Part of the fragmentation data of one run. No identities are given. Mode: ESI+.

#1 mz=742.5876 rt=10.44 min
<peaks>
(84.081,0.13)
(183.113,0.08)
(201.123,1.00)
(303.239,0.24)
(304.242,0.07)
(305.218,0.13)
(319.234,0.51)
(401.239,0.39)
(425.337,0.36)
(439.353,0.14)
</peaks>

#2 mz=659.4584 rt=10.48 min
<peaks>
(84.081,0.19)
(165.102,0.04)
(201.123,1.00)
(202.127,0.06)
(219.134,0.48)
(301.139,0.10)
(423.322,0.37)
(424.325,0.05)
(441.333,0.49)
(442.336,0.07)
</peaks>

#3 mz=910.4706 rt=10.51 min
<peaks>
(201.124,0.33)
(454.150,0.47)
(472.162,0.61)
(493.236,0.42)
(510.239,0.67)
(554.167,0.30)
(610.337,0.71)
(692.345,1.00)
(810.450,0.28)
(910.473,0.83)
</peaks>

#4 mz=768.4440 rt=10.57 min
<peaks>
(84.081,0.15)
(201.123,1.00)
(303.239,0.23)
(319.233,0.48)
(385.244,0.09)
(401.239,0.33)
(449.374,0.10)
(451.353,0.31)
(568.326,0.10)
(768.445,0.61)
</peaks>

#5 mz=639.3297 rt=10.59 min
<peaks>
(84.081,0.09)
(183.113,0.04)
(201.123,0.41)
(293.133,0.67)
(325.159,0.50)
(337.159,1.00)
(338.162,0.07)
(401.239,0.11)
(439.353,0.07)
(639.329,0.06)
</peaks>

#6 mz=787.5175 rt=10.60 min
<peaks>
(84.081,0.07)
(183.113,0.06)
(201.123,1.00)
(202.127,0.05)
(219.134,0.24)
(301.139,0.06)
(369.274,0.46)
(370.278,0.05)
(401.239,0.36)
(419.250,0.38)
</peaks>

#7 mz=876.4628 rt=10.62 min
<peaks>
(84.081,0.06)
(113.867,0.05)
(201.123,0.45)
(202.127,0.05)
(365.216,0.06)
(420.254,0.07)
(455.474,0.05)
(809.760,0.05)
(874.291,0.05)
(876.463,1.00)
</peaks>

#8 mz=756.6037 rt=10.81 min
<peaks>
(84.081,0.14)
(183.113,0.08)
(201.123,1.00)
(303.239,0.19)
(305.218,0.09)
(319.234,0.54)
(385.244,0.06)
(401.239,0.38)
(439.353,0.38)
(453.369,0.09)
</peaks>

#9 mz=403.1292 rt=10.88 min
<peaks>
(84.081,0.01)
(201.123,0.03)
(202.127,0.02)
(283.263,0.25)
(284.266,0.07)
(306.076,0.47)
(307.079,0.04)
(403.129,1.00)
</peaks>

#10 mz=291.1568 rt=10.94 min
<peaks>
(233.190,0.02)
(249.146,0.01)
(250.144,0.01)
(250.179,0.01)
(251.047,0.02)
(273.184,0.02)
(291.156,1.00)
</peaks>

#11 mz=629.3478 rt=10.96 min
<peaks>
(163.073,0.81)
(177.088,0.42)
(201.123,0.04)
(207.099,0.48)
(209.114,0.12)
(239.125,1.00)
(240.129,0.05)
(269.136,0.06)
(283.151,0.34)
(315.177,0.07)
</peaks>

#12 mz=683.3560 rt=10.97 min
<peaks>
(201.124,0.03)
(261.107,0.04)
(293.133,0.08)
(337.159,0.21)
(369.185,0.10)
(381.186,0.06)
(413.212,0.12)
(569.403,0.03)
(651.329,0.15)
(683.356,1.00)
</peaks>

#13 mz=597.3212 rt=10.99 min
<peaks>
(177.088,1.00)
(178.092,0.03)
(201.123,0.07)
(207.099,0.86)
(208.103,0.03)
(237.109,0.43)
(253.141,0.25)
(269.136,0.05)
(283.151,0.37)
(313.161,0.14)
</peaks>

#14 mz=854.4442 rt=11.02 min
<peaks>
(177.088,0.33)
(201.123,0.31)
(207.099,0.46)
(283.151,0.62)
(437.149,0.31)
(454.151,0.49)
(472.162,0.62)
(554.311,0.84)
(636.318,1.00)
(854.441,0.71)
</peaks>

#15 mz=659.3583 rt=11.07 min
<peaks>
(163.073,0.27)
(177.088,0.97)
(207.099,1.00)
(237.109,0.06)
(239.125,0.25)
(253.141,0.14)
(269.136,0.24)
(283.151,0.76)
(284.155,0.04)
(329.193,0.04)
</peaks>

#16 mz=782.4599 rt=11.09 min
<peaks>
(201.123,0.30)
(303.239,0.09)
(319.234,0.10)
(397.154,0.08)
(401.240,0.10)
(414.156,0.08)
(540.299,0.07)
(582.343,0.19)
(664.349,0.08)
(782.462,1.00)
</peaks>

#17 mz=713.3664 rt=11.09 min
<peaks>
(201.123,0.09)
(303.239,0.07)
(337.159,1.00)
(338.162,0.07)
(369.185,0.59)
(370.189,0.05)
(651.329,0.34)
(652.331,0.07)
(683.356,0.06)
(713.366,0.06)
</peaks>

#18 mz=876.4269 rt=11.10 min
<peaks>
(84.081,0.06)
(201.124,0.20)
(222.841,0.05)
(505.026,0.05)
(663.878,0.07)
(676.311,0.08)
(776.410,0.22)
(796.599,0.06)
(839.831,0.06)
(876.426,1.00)
</peaks>

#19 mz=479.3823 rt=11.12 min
<peaks>
(84.081,0.04)
(102.091,0.02)
(201.123,0.18)
(379.293,0.06)
(420.309,1.00)
(421.312,0.13)
(457.401,0.07)
(458.405,0.02)
</peaks>

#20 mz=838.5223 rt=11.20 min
<peaks>
(201.124,0.31)
(387.872,0.06)
(455.158,0.07)
(455.485,0.07)
(539.312,0.07)
(578.383,0.22)
(638.408,0.06)
(742.045,0.06)
(809.748,0.09)
(838.520,1.00)
</peaks>

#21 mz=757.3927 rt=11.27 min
<peaks>
(84.081,0.12)
(201.123,1.00)
(305.218,0.09)
(319.234,0.51)
(337.159,0.09)
(381.185,0.11)
(401.239,0.39)
(439.353,0.36)
(453.369,0.07)
(757.392,0.22)
</peaks>

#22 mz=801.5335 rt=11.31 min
<peaks>
(84.081,0.06)
(201.123,1.00)
(205.118,0.09)
(219.134,0.08)
(377.240,0.07)
(383.291,0.11)
(397.306,0.32)
(401.240,0.31)
(405.235,0.29)
(419.251,0.09)
</peaks>

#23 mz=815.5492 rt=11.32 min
<peaks>
(84.081,0.06)
(183.113,0.05)
(201.123,1.00)
(202.127,0.04)
(219.134,0.26)
(301.139,0.08)
(397.306,0.48)
(398.310,0.06)
(401.240,0.34)
(419.250,0.41)
</peaks>

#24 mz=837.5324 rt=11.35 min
<peaks>
(201.124,0.08)
(323.206,0.10)
(423.222,0.32)
(437.301,0.03)
(441.233,0.06)
(537.399,0.04)
(637.416,0.11)
(737.513,0.21)
(738.517,0.07)
(837.530,1.00)
</peaks>

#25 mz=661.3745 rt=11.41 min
<peaks>
(89.060,0.04)
(177.088,0.77)
(201.123,0.07)
(207.099,0.89)
(208.103,0.08)
(239.125,0.08)
(253.141,0.07)
(269.136,0.32)
(283.151,1.00)
(284.154,0.07)
</peaks>

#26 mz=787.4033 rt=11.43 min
<peaks>
(84.081,0.17)
(184.073,0.37)
(201.123,1.00)
(202.127,0.21)
(319.233,0.28)
(320.237,0.13)
(381.185,0.14)
(401.239,0.26)
(468.389,0.14)
(787.402,0.28)
</peaks>

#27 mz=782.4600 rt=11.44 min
<peaks>
(84.081,0.09)
(201.123,0.32)
(376.259,0.14)
(383.138,0.18)
(454.152,0.09)
(554.312,0.12)
(582.346,0.13)
(629.348,0.15)
(664.348,0.10)
(782.466,1.00)
</peaks>

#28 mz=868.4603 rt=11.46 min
<peaks>
(437.149,0.42)
(454.152,0.59)
(472.162,0.57)
(551.300,0.24)
(554.167,0.27)
(568.328,0.91)
(622.336,0.27)
(650.333,1.00)
(768.442,0.26)
(868.460,0.94)
</peaks>

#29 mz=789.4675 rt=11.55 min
<peaks>
(84.081,0.02)
(89.968,0.02)
(113.866,0.03)
(184.073,0.04)
(201.123,0.20)
(398.241,0.03)
(402.244,0.03)
(414.215,1.00)
(415.219,0.12)
(659.902,0.02)
</peaks>

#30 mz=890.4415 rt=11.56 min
<peaks>
(201.124,0.07)
(220.037,0.09)
(425.292,0.03)
(459.132,0.03)
(477.142,0.07)
(676.252,0.05)
(690.326,0.07)
(790.426,0.21)
(791.431,0.07)
(890.442,1.00)
</peaks>

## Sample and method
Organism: Micromonospora chokoriensis
Instrument: Q Exactive
Preparation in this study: Bligh and Dyer liquid-liquid extraction of agar-grown cultures; dried lower layer reconstituted in methanol; LC-MS/MS on Q Exactive.
Sample: method: Q Exactive; medium: A1 agar; extract: Bligh and Dyer extraction, lower layer, methanol reconstituted
Project: Micromonospora DesFerrioxamines
